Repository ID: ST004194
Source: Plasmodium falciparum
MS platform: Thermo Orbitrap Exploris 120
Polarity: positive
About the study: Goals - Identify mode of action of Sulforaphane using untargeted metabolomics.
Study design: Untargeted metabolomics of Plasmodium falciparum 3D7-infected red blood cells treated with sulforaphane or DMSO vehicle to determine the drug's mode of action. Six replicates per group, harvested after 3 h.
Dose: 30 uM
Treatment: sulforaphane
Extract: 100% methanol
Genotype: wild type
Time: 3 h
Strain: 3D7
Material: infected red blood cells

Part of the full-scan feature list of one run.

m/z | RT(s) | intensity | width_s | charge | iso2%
454.363 | 1090 | 1.5e6 | 16 | - | -
371.265 | 1090 | 1.3e6 | 30 | - | -
702.543 | 1090 | 1.3e6 | 15 | - | -
693.736 | 1090 | 1.1e6 | 11 | - | -
702.442 | 1090 | 1.0e6 | 7 | - | -
656.505 | 1090 | 9.2e5 | 9 | - | -
671.925 | 1090 | 7.9e5 | 6 | - | -
672.333 | 1090 | 7.5e5 | 10 | - | -
597.433 | 1090 | 6.7e5 | 24 | - | -
169.879 | 1090 | 4.9e5 | 6 | - | -
662.818 | 1091 | 2.5e6 | 12 | - | -
484.386 | 1091 | 2.0e6 | 28 | - | -
227.168 | 1091 | 1.9e6 | 22 | - | -
632.200 | 1091 | 1.7e6 | 11 | - | -
453.397 | 1091 | 1.5e6 | 20 | - | -
620.484 | 1091 | 1.3e6 | 15 | - | -
627.797 | 1091 | 1.2e6 | 9 | - | -
729.569 | 1091 | 1.1e6 | 5 | - | -
676.228 | 1091 | 1.0e6 | 10 | - | -
640.406 | 1091 | 9.8e5 | 11 | - | -
641.741 | 1091 | 9.2e5 | 6 | - | -
700.441 | 1091 | 8.8e5 | 12 | - | -
467.324 | 1091 | 6.6e5 | 17 | - | -
716.522 | 1091 | 6.1e5 | 21 | - | -
695.215 | 1091 | 5.7e5 | 8 | - | -
627.064 | 1091 | 5.6e5 | 6 | - | -
636.904 | 1091 | 4.9e5 | 6 | - | -
210.168 | 1091 | 4.3e5 | 8 | - | -
679.561 | 1092 | 1.9e6 | 25 | - | -
227.169 | 1092 | 1.6e6 | 16 | - | -
641.107 | 1092 | 1.6e6 | 7 | - | -
744.554 | 1092 | 1.5e6 | 16 | - | -
203.081 | 1092 | 1.4e6 | 18 | - | -
667.522 | 1092 | 1.0e6 | 9 | - | -
636.313 | 1092 | 9.9e5 | 3 | - | -
695.507 | 1092 | 9.5e5 | 16 | - | -
640.588 | 1092 | 7.7e5 | 6 | - | -
640.314 | 1092 | 6.3e5 | 4 | - | -
623.395 | 1092 | 6.3e5 | 12 | - | -
685.765 | 1092 | 6.2e5 | 8 | - | -
451.328 | 1092 | 5.1e5 | 29 | - | -
749.692 | 1092 | 4.5e5 | 6 | - | -
227.183 | 1093 | 1.9e6 | 33 | - | -
641.006 | 1093 | 1.7e6 | 10 | - | -
453.302 | 1093 | 1.6e6 | 13 | - | -
662.918 | 1093 | 1.4e6 | 6 | - | -
654.215 | 1093 | 1.1e6 | 16 | - | -
658.415 | 1093 | 1.1e6 | 8 | - | -
693.837 | 1093 | 9.3e5 | 12 | - | -
720.253 | 1093 | 8.3e5 | 7 | - | -
676.523 | 1093 | 8.1e5 | 11 | - | -
383.296 | 1093 | 7.7e5 | 19 | - | -
249.206 | 1093 | 7.0e5 | 25 | - | -
710.226 | 1093 | 6.8e5 | 9 | - | -
636.129 | 1093 | 5.7e5 | 7 | - | -
178.144 | 1093 | 4.1e5 | 8 | - | -
689.535 | 1094 | 1.3e6 | 6 | - | -
689.334 | 1094 | 1.1e6 | 8 | - | -
656.325 | 1094 | 8.5e5 | 7 | - | -
645.610 | 1094 | 7.1e5 | 18 | - | -
724.677 | 1094 | 6.4e5 | 6 | - | -
675.871 | 1094 | 6.2e5 | 6 | - | -
467.361 | 1094 | 4.8e5 | 8 | - | -
453.311 | 1095 | 2.2e6 | 10 | - | -
746.570 | 1095 | 1.9e6 | 38 | - | -
453.382 | 1095 | 1.5e6 | 8 | - | -
435.333 | 1095 | 1.4e6 | 9 | - | -
658.516 | 1095 | 1.4e6 | 6 | - | -
680.430 | 1095 | 1.2e6 | 19 | - | -
679.451 | 1095 | 1.0e6 | 10 | 1 | -
453.292 | 1095 | 1.0e6 | 6 | - | -
711.558 | 1095 | 9.2e5 | 14 | - | -
485.389 | 1095 | 7.7e5 | 19 | - | -
752.559 | 1095 | 7.5e5 | 13 | - | -
705.223 | 1095 | 6.8e5 | 12 | - | -
473.380 | 1095 | 6.2e5 | 17 | - | -
698.339 | 1095 | 5.6e5 | 4 | - | -
238.144 | 1095 | 4.0e5 | 6 | - | -
452.336 | 1095 | 3.9e5 | 9 | - | -
724.956 | 1095 | 3.6e5 | 9 | - | -
652.322 | 1096 | 1.3e6 | 4 | - | -
668.422 | 1096 | 9.9e5 | 8 | - | -
680.629 | 1096 | 8.4e5 | 19 | - | -
679.407 | 1096 | 6.8e5 | 10 | - | -
629.440 | 1096 | 5.3e5 | 7 | - | -
453.457 | 1096 | 5.2e5 | 14 | - | -
677.496 | 1096 | 4.4e5 | 6 | - | -
526.431 | 1096 | 4.1e5 | 9 | - | -
227.677 | 1097 | 2.5e6 | 18 | - | -
717.467 | 1097 | 1.3e6 | 6 | - | -
218.154 | 1097 | 1.1e6 | 17 | - | -
768.595 | 1097 | 6.9e5 | 25 | 1 | -
552.448 | 1097 | 5.3e5 | 9 | - | -
230.248 | 1097 | 4.5e5 | 5 | - | -
77.944 | 1097 | 3.8e5 | 8 | - | -
272.197 | 1097 | 3.3e5 | 9 | - | -
667.323 | 1097 | 1.0e6 | 10 | - | -
680.465 | 1097 | 9.9e5 | 6 | - | -
768.554 | 1097 | 6.7e5 | 23 | - | -
227.188 | 1097 | 5.4e5 | 10 | - | -
